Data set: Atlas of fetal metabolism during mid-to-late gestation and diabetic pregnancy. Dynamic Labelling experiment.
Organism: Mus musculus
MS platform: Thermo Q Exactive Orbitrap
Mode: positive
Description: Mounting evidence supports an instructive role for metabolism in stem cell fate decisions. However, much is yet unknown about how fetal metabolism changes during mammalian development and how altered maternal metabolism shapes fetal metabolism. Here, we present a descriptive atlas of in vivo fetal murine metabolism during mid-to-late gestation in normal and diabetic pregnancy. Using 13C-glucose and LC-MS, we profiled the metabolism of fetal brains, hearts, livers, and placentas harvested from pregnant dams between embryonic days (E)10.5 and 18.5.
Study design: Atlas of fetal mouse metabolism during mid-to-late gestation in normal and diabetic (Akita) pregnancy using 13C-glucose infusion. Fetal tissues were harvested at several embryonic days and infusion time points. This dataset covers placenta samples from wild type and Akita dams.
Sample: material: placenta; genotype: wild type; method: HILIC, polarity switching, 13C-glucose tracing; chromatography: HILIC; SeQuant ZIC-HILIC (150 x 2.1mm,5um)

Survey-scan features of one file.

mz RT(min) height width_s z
84.0448 9.19 1.6e4 96 -
305.9482 9.19 1.6e4 20 -
347.9475 9.19 8.2e3 17 -
127.0502 9.19 6.9e3 416 -
124.0758 9.19 6.4e3 59 -
81.0452 9.19 5.8e3 29 -
283.0182 9.25 7.2e4 26 -
175.0823 9.25 6.0e4 16 -
109.0286 9.25 4.9e4 16 -
784.1570 9.25 4.7e4 20 1
176.9613 9.25 2.5e4 56 -
380.8571 9.25 2.3e4 16 -
143.1177 9.25 1.9e4 16 -
423.8989 9.25 1.8e4 17 -
148.0966 9.25 1.6e4 23 -
278.9091 9.25 1.4e4 16 -
305.0002 9.25 1.3e4 20 -
262.1389 9.25 1.2e4 29 -
286.0282 9.25 1.2e4 16 -
280.9345 9.25 1.2e4 80 -
354.0348 9.25 1.2e4 20 -
182.0845 9.25 1.1e4 85 -
171.1086 9.25 8.0e3 20 -
122.0601 9.25 6.7e3 29 -
80.0500 9.25 6.7e3 832 -
447.0664 9.30 7.6e4 13 -
213.0939 9.30 3.7e4 16 -
300.8910 9.30 1.9e4 29 -
766.1451 9.30 1.6e4 20 -
104.0945 9.30 1.5e4 13 -
494.1051 9.30 6.8e3 16 -
142.9479 9.35 8.0e4 80 -
112.0507 9.35 7.5e4 16 -
562.1535 9.35 7.2e4 13 -
631.1480 9.35 5.5e4 13 -
346.0401 9.35 5.3e4 16 -
247.1030 9.35 2.6e4 13 -
262.9064 9.35 2.2e4 20 -
584.1349 9.35 2.2e4 13 -
304.1607 9.35 1.2e4 33 -
289.0382 9.35 8.4e3 16 -
254.9379 9.35 7.2e3 16 -
158.9218 9.35 6.6e3 16 -
313.0288 9.41 6.6e4 16 1
340.1811 9.41 6.2e4 13 1
205.1546 9.41 6.1e4 19 -
342.1878 9.41 3.2e4 13 -
217.1292 9.41 2.5e4 13 -
140.9945 9.41 2.0e4 13 -
261.0366 9.41 1.9e4 20 -
219.0973 9.41 1.7e4 13 -
444.2694 9.41 1.5e4 13 -
198.9433 9.41 8.4e3 100 -
244.0293 9.41 7.5e3 23 -
246.0361 9.41 7.0e3 13 -
183.1014 9.41 5.7e3 60 -
316.1326 9.46 9.2e4 13 -
297.1746 9.46 9.0e4 16 -
147.1126 9.46 5.7e4 16 -
520.2523 9.46 4.7e4 16 1
273.1437 9.46 4.6e4 13 -
312.1749 9.46 4.6e4 13 -
331.1466 9.46 4.5e4 16 -
237.0153 9.46 4.3e4 16 -
273.0363 9.46 3.8e4 19 -
301.1693 9.46 3.7e4 19 -
280.2630 9.46 3.3e4 13 -
128.0706 9.46 3.1e4 23 -
313.1227 9.46 2.6e4 13 -
189.1233 9.46 2.5e4 16 -
292.1019 9.46 2.2e4 13 -
314.1812 9.46 2.1e4 16 -
294.1643 9.46 1.7e4 13 -
172.0965 9.46 1.5e4 157 -
181.0081 9.46 1.5e4 16 -
190.0706 9.46 1.4e4 13 -
175.1076 9.46 1.3e4 13 -
112.1175 9.46 9.3e3 127 -
329.0040 9.46 8.9e3 32 -
285.1203 9.46 8.0e3 39 -
225.1230 9.46 7.4e3 23 -
150.0670 9.46 6.9e3 26 -
156.1099 9.46 6.7e3 83 -
746.1300 9.46 6.1e3 26 -
105.0701 9.46 5.5e3 19 -
234.1332 9.46 5.0e3 32 -
350.2277 9.52 6.3e4 16 1
551.9660 9.52 4.4e4 19 -
191.0660 9.52 3.9e4 13 -
732.2915 9.52 2.9e4 19 3
134.0447 9.52 2.7e4 33 -
567.9684 9.52 2.6e4 16 -
649.0204 9.52 2.6e4 13 -
798.6819 9.52 2.3e4 19 -
112.1081 9.52 2.1e4 57 -
589.9506 9.52 1.7e4 13 -
212.1277 9.52 1.6e4 29 -
667.2272 9.52 1.6e4 23 -
303.0467 9.52 1.5e4 13 -
117.0659 9.52 1.5e4 607 -
976.0566 9.52 1.5e4 16 -
671.0022 9.52 1.3e4 13 -
189.1342 9.52 1.2e4 39 -
719.0881 9.52 1.1e4 13 -
676.1147 9.52 1.0e4 26 -
265.1110 9.52 9.5e3 23 -
195.1225 9.52 9.3e3 50 -
111.0443 9.52 7.6e3 186 -
155.0701 9.52 7.4e3 67 -
193.1583 9.52 6.3e3 26 -
813.6840 9.52 6.3e3 26 -
141.0657 9.52 5.0e3 16 -
117.1024 9.57 5.8e4 16 -
205.1183 9.57 5.3e4 13 -
689.2092 9.57 4.4e4 26 1
732.4586 9.57 4.3e4 23 -
798.8635 9.57 3.9e4 19 -
798.9556 9.57 3.7e4 26 -
684.2538 9.57 3.7e4 23 1
799.2272 9.57 3.2e4 16 -
798.7734 9.57 2.9e4 19 -
799.3174 9.57 2.8e4 13 -
878.7504 9.57 2.2e4 36 -
878.5497 9.57 2.2e4 16 2
423.1815 9.57 2.0e4 23 -
878.6486 9.57 1.9e4 26 -
241.9699 9.57 1.8e4 16 -
732.2081 9.57 1.7e4 20 3
356.2477 9.57 1.6e4 16 -
743.0463 9.57 1.6e4 23 -
325.1123 9.57 1.3e4 19 -
799.4106 9.57 1.1e4 13 -
260.0524 9.57 1.1e4 13 -
197.9806 9.57 1.1e4 13 -
231.0108 9.57 8.1e3 33 -
976.1647 9.57 7.8e3 19 -
228.2317 9.57 6.7e3 67 -
216.0949 9.57 6.3e3 13 -
589.0430 9.62 1.1e5 13 1
584.0875 9.62 1.0e5 13 1
422.0349 9.62 8.9e4 13 -
426.9903 9.62 6.4e4 16 -
97.0289 9.62 4.7e4 13 -
799.0455 9.62 4.0e4 26 -
611.0247 9.62 3.9e4 13 -
732.3757 9.62 3.8e4 19 -
428.0780 9.62 3.1e4 13 -
799.1381 9.62 2.8e4 26 -
506.0977 9.62 2.5e4 20 -
595.0627 9.62 2.4e4 13 -
265.0078 9.62 2.2e4 13 -
590.1079 9.62 2.1e4 13 -
810.5967 9.62 2.0e4 26 -
810.7787 9.62 1.7e4 26 -
274.9711 9.62 1.7e4 13 -
592.0532 9.62 1.7e4 13 -
732.7100 9.62 1.6e4 13 -
743.2137 9.62 1.4e4 20 -
878.9485 9.62 1.3e4 19 -
286.9897 9.62 1.3e4 13 -
130.1226 9.62 1.1e4 19 -
166.0861 9.62 7.7e3 172 -
212.1384 9.62 7.6e3 23 -
210.1128 9.62 5.6e3 19 -
244.1328 9.62 5.1e3 30 -
308.0904 9.68 3.5e4 100 -
810.6883 9.68 2.7e4 23 -
810.5054 9.68 1.7e4 33 -
892.2872 9.68 1.3e4 27 -
120.0809 9.68 6.0e3 30 -
364.0643 9.73 1.1e5 17 -
221.1489 9.73 3.5e4 13 -
152.0565 9.73 3.4e4 17 -
100.1124 9.73 2.6e4 30 -
810.4141 9.73 1.9e4 27 -
617.9466 9.73 1.8e4 20 -
617.8213 9.73 1.5e4 13 -
742.9643 9.73 9.1e3 30 -
386.0461 9.79 3.6e4 13 -
618.0722 9.79 1.3e4 17 -
706.0802 9.79 1.1e4 20 -
618.1974 9.79 1.1e4 24 -
706.3690 9.79 1.1e4 17 -
276.9202 9.79 5.5e3 64 -
135.1167 9.79 5.1e3 17 -
89.0714 9.79 4.7e3 41 -
681.0681 9.84 1.9e4 24 -
219.1337 9.84 1.7e4 20 -
596.0586 9.84 1.6e4 20 -
680.9238 9.84 1.5e4 20 -
681.3539 9.84 1.4e4 24 -
595.9343 9.84 1.2e4 31 -
596.1856 9.84 1.1e4 13 -
99.0443 9.84 7.2e3 24 -
227.1024 9.84 4.5e3 27 -
188.1281 9.84 4.1e3 17 -
127.0390 9.90 9.9e4 14 -
98.9845 9.90 9.2e4 14 -
290.1452 9.90 7.9e4 14 -
225.0153 9.90 7.9e4 14 -
305.0001 9.90 6.3e4 17 -
243.0735 9.90 5.7e4 24 -
449.0759 9.90 5.4e4 17 -
262.1389 9.90 4.8e4 14 -
207.0050 9.90 4.1e4 14 -
289.0383 9.90 2.6e4 14 -
109.0286 9.90 2.3e4 14 -
681.2098 9.90 2.1e4 20 -
360.9953 9.90 2.0e4 14 -
145.0970 9.90 1.6e4 34 -
140.0106 9.90 1.4e4 17 -
794.5780 9.90 7.6e3 17 -
240.1703 9.90 6.5e3 34 -
202.1070 9.90 4.7e3 17 -
664.7838 9.95 9.4e4 20 2
304.1607 9.95 9.1e4 14 -
206.1517 9.95 6.5e4 20 2
248.0759 9.95 4.7e4 14 -
265.0555 9.95 2.6e4 27 -
204.1472 9.95 1.5e4 17 -
443.5251 9.95 1.0e4 14 -
158.1287 9.95 6.9e3 14 -
207.9719 9.95 6.5e3 31 -
752.1299 9.95 6.1e3 14 -
242.1577 9.95 5.1e3 41 -
276.1548 10.02 1.1e5 14 -
86.0605 10.02 6.0e4 24 -
744.0804 10.02 5.7e4 14 -
851.2610 10.02 1.8e4 21 -
242.9068 10.02 1.3e4 38 -
166.9748 10.02 7.7e3 38 -
333.0576 10.02 5.1e3 14 -
229.1991 10.02 4.9e3 21 -
215.0766 10.02 4.1e3 28 -
208.9821 10.07 6.3e4 17 -
187.0001 10.07 6.1e4 17 -
164.9299 10.07 5.4e4 48 -
301.1516 10.07 4.8e4 17 -
327.0789 10.07 4.0e4 14 -
140.9946 10.07 3.4e4 17 -
230.9637 10.07 3.4e4 17 -
220.9248 10.07 3.2e4 51 -
404.0246 10.07 1.9e4 14 -
103.0869 10.07 1.6e4 21 -
211.9922 10.07 1.5e4 14 -
186.9118 10.07 1.3e4 37 -
252.9455 10.07 1.2e4 14 -
286.9589 10.07 1.1e4 14 -
354.0350 10.07 1.1e4 44 -
846.3064 10.07 1.1e4 17 -
180.9038 10.07 1.0e4 44 -
126.1026 10.07 6.3e3 41 -
324.8985 10.07 6.2e3 21 -
380.8935 10.07 6.0e3 41 -
238.1795 10.07 4.8e3 20 -
128.9535 10.13 8.2e4 48 -
405.1986 10.13 2.6e4 51 1
212.0331 10.13 1.2e4 38 -
246.9212 10.13 9.2e3 41 -
304.8989 10.13 6.6e3 24 -
101.0712 10.13 6.0e3 124 -
124.0587 10.13 5.1e3 21 -
358.9115 10.13 4.7e3 21 -
202.0681 10.13 4.6e3 21 -
177.1273 10.13 3.7e3 17 -
261.0365 10.18 1.0e5 17 -
192.0500 10.18 7.6e4 14 -
116.0344 10.18 5.5e4 14 -
261.1206 10.18 1.8e4 48 -
733.0827 10.18 1.3e4 21 -
733.3699 10.18 8.0e3 14 -
100.0872 10.18 7.5e3 121 -
121.0761 10.18 5.1e3 44 -
115.0867 10.18 3.8e3 14 -
709.9331 10.24 1.1e5 17 -
709.7900 10.24 8.5e4 17 -
710.2193 10.24 7.8e4 17 -
621.3175 10.24 6.1e4 17 -
313.0634 10.24 4.0e4 14 -
621.5678 10.24 3.1e4 24 -
134.0447 10.24 2.3e4 14 -
993.7056 10.24 2.1e4 17 -
164.1280 10.24 1.9e4 21 -
993.3039 10.24 1.6e4 14 -
621.0668 10.24 1.6e4 17 -
993.5050 10.24 1.5e4 17 -
209.0685 10.24 1.2e4 38 -
993.9061 10.24 9.9e3 17 -
119.0852 10.24 7.9e3 27 -
244.9322 10.24 6.6e3 38 -
254.1070 10.24 5.1e3 21 -
402.8755 10.24 5.0e3 21 -
200.1280 10.24 3.8e3 17 -
710.0762 10.30 9.3e4 21 -
828.0874 10.30 6.0e4 17 -
156.9483 10.30 5.5e4 14 -
621.4431 10.30 4.3e4 21 -
193.0944 10.30 4.3e4 41 -
710.3622 10.30 4.1e4 21 -
709.6459 10.30 3.6e4 21 1
827.9208 10.30 3.6e4 21 3
621.1917 10.30 2.8e4 21 2
828.4218 10.30 2.7e4 21 -
710.5055 10.30 2.1e4 27 -
827.7534 10.30 1.6e4 17 1
340.0799 10.30 1.5e4 14 -
396.9151 10.30 1.1e4 41 -
391.9595 10.30 6.4e3 38 -
235.1645 10.36 1.7e4 24 -
302.9163 10.36 1.0e4 48 -
233.9671 10.36 5.7e3 38 -
164.9203 10.42 6.0e4 17 -
444.0307 10.42 5.9e4 14 -
99.0920 10.42 1.4e4 20 -
333.0854 10.42 1.2e4 67 -
184.0900 10.42 1.1e4 20 -
188.1154 10.47 6.7e4 13 -
142.9384 10.47 5.8e4 20 -
293.0973 10.47 4.3e4 17 -
375.2230 10.47 3.9e4 13 -
212.1084 10.47 3.8e4 27 -
354.0255 10.47 1.2e4 13 -
228.1229 10.47 1.1e4 172 -
271.1430 10.47 9.5e3 23 -
211.1690 10.47 7.1e3 361 -
199.1437 10.47 7.1e3 53 -
177.1273 10.47 6.9e3 80 -
136.0868 10.47 6.7e3 110 -
348.0694 10.47 6.6e3 21 -
203.1066 10.47 6.6e3 267 -
246.1328 10.47 6.6e3 67 -
203.1836 10.47 6.5e3 67 -
123.9644 10.47 5.8e3 77 -
354.2094 10.47 5.4e3 101 -
238.1795 10.47 5.4e3 80 -
215.1638 10.47 4.7e3 30 -
383.2167 10.53 8.2e4 34 1
213.0940 10.53 7.6e4 20 -
755.0886 10.53 6.0e4 13 -
277.1024 10.53 4.2e4 13 -
313.1749 10.53 4.0e4 432 1
168.0686 10.53 3.9e4 40 -
338.3408 10.53 3.9e4 305 1
228.1953 10.53 3.4e4 487 1
423.1818 10.53 3.2e4 20 -
502.0014 10.53 3.0e4 16 -
126.0913 10.53 2.3e4 189 -
257.1488 10.53 2.2e4 454 -
154.0861 10.53 2.1e4 107 -
112.1082 10.53 1.8e4 127 -
240.1420 10.53 1.6e4 180 -
294.2056 10.53 1.0e4 27 -
188.1754 10.53 1.0e4 54 -
433.3301 10.53 9.6e3 33 -
117.0699 10.53 9.5e3 129 -
439.2103 10.53 9.3e3 16 -
196.0805 10.53 8.8e3 23 -
380.1730 10.53 8.2e3 20 -
124.0757 10.53 7.9e3 132 -
120.0477 10.53 7.7e3 87 -
224.1273 10.53 7.7e3 91 -
218.1100 10.53 7.7e3 137 -
169.1334 10.53 7.6e3 179 -
140.0705 10.53 7.3e3 124 -
139.1228 10.53 7.1e3 266 -
157.0858 10.53 6.5e3 57 -
401.2465 10.53 6.4e3 336 -
131.0815 10.53 6.4e3 87 -
262.1431 10.53 6.3e3 53 -
291.1695 10.53 6.0e3 40 -
188.1281 10.53 5.9e3 40 -
206.0668 10.53 5.9e3 30 -
102.1281 10.53 5.6e3 31 -
286.2736 10.53 5.5e3 54 -
114.1278 10.53 5.4e3 34 -
138.0912 10.53 5.1e3 111 -
135.0803 10.53 4.8e3 57 -
172.1693 10.53 4.8e3 44 -
92.0710 10.53 4.7e3 101 -
97.0400 10.53 4.4e3 37 -
298.1868 10.58 9.5e4 20 1
130.0861 10.58 9.2e4 13 -
651.1140 10.58 8.3e4 16 -
263.0870 10.58 7.2e4 13 -
824.2451 10.58 6.9e4 16 1
177.1021 10.58 6.6e4 27 -
279.0927 10.58 6.5e4 701 1
669.0776 10.58 5.6e4 13 1
245.0763 10.58 5.5e4 13 -
70.5705 10.58 5.2e4 16 -
205.1295 10.58 4.7e4 13 -
194.1173 10.58 4.3e4 374 -
506.9568 10.58 3.0e4 20 -
218.1496 10.58 2.6e4 16 -
220.1325 10.58 2.3e4 368 -
637.1131 10.58 1.9e4 13 -
234.1845 10.58 1.9e4 478 -
212.1114 10.58 1.9e4 23 -
212.0752 10.58 1.6e4 27 -
237.1954 10.58 1.5e4 356 -
